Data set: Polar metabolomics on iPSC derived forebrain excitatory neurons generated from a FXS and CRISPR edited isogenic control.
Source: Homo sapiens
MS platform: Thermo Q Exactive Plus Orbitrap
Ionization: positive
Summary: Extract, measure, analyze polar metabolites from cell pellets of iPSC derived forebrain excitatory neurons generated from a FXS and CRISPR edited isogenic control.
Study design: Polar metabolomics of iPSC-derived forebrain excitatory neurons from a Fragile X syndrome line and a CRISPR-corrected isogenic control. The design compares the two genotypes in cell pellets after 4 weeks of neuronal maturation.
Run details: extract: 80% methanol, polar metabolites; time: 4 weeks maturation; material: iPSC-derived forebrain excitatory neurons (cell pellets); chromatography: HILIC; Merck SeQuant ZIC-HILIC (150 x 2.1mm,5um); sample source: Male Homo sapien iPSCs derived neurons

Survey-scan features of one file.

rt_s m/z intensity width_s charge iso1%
412 157.097 1.4e6 20 - -
413 74.097 2.7e6 10 - -
413 368.166 1.8e6 13 1 26
413 384.144 9.6e5 13 - -
413 310.107 8.7e5 11 - -
413 140.068 7.8e5 23 - -
413 156.042 7.5e5 9 - -
413 283.132 5.1e5 30 - -
415 116.071 6.9e8 20 1 0
415 70.066 5.3e7 10 1 0
415 117.074 4.0e7 20 1 2
415 234.077 4.7e6 74 1 9
415 71.069 3.8e6 13 - -
415 160.034 1.9e6 14 - -
415 192.576 6.2e5 13 - -
416 250.051 1.9e6 36 1 9
418 116.066 4.9e6 17 - -
418 116.079 1.1e6 13 - -
418 116.031 7.9e5 13 - -
418 116.112 6.1e5 6 - -
421 182.081 4.0e6 17 1 11
422 136.076 1.6e6 16 - -
422 165.055 1.2e6 17 1 9
423 123.044 5.9e5 16 - -
425 118.123 2.7e6 16 1 6
425 224.128 2.4e6 187 - -
425 117.068 9.9e5 9 - -
428 122.081 3.5e6 6 1 5
428 240.095 3.3e6 17 1 8
428 104.071 1.1e6 7 1 6
429 218.113 5.1e6 16 1 8
431 87.045 1.1e6 6 - -
432 86.097 1.8e6 7 - -
434 132.102 1.3e6 6 - -
435 104.071 1.2e6 13 - -
438 162.112 6.5e7 13 1 8
438 86.097 1.8e6 6 - -
438 128.954 6.5e5 16 - -
439 146.118 1.7e7 19 1 8
439 87.045 1.8e6 9 1 4
441 117.074 1.1e6 16 - -
441 123.041 5.9e5 30 1 13
444 72.081 1.2e6 17 - -
444 131.118 7.8e5 6 1 9
445 74.097 4.4e6 23 - -
445 88.076 2.9e6 79 - -
445 88.113 6.3e5 9 1 7
447 198.089 1.6e6 14 1 6
447 188.035 1.2e6 13 1 5
447 132.102 1.1e6 13 - -
448 166.053 1.0e7 13 1 6
448 149.027 1.6e6 13 1 5
448 136.062 1.3e6 16 - -
454 95.061 5.3e6 6 1 5
454 255.101 1.1e6 13 1 10
455 132.102 1.2e6 13 - -
457 168.077 1.1e8 10 1 8
457 169.074 1.3e6 10 1 6
457 124.087 1.0e6 12 1 6
457 122.071 6.1e5 10 1 8
460 294.118 1.6e6 12 1 13
460 120.056 6.9e5 13 1 8
461 282.118 8.1e5 13 1 15
461 264.108 5.8e5 13 1 14
467 338.050 7.8e5 13 - -
468 713.066 8.1e5 13 1 8
468 340.047 6.5e5 13 - -
468 446.053 6.3e5 13 - -
468 444.056 5.6e5 13 - -
470 711.069 6.5e5 13 - -
470 499.057 5.4e5 13 - -
471 74.061 3.0e6 4 - -
471 121.069 5.2e5 4 - -
474 205.068 1.2e6 9 - -
474 239.139 5.8e5 62 - -
476 164.029 1.2e6 22 1 4
477 212.095 3.7e7 36 1 8
477 72.081 9.5e5 76 - -
477 136.062 8.6e5 14 - -
477 84.045 7.7e5 7 1 7
478 102.055 2.3e7 14 1 5
478 74.061 2.0e7 9 1 5
478 121.069 4.2e6 14 1 15
478 256.093 1.4e6 12 1 10
480 146.081 5.9e5 14 - -
481 120.066 1.0e8 13 1 0
481 74.061 2.5e7 6 1 4
481 118.086 1.4e7 27 - -
481 234.077 5.3e6 56 1 8
481 90.055 1.1e6 6 - -
481 114.066 7.8e5 6 - -
481 194.085 5.4e5 17 1 17
484 74.061 2.3e7 13 1 4
484 110.072 9.3e5 7 - -
486 86.061 3.0e6 7 1 6
487 258.110 4.1e7 14 1 9
487 132.066 2.4e7 11 1 7
487 343.164 7.2e5 17 - -
487 114.055 5.7e5 36 - -
488 74.097 4.1e6 13 - -
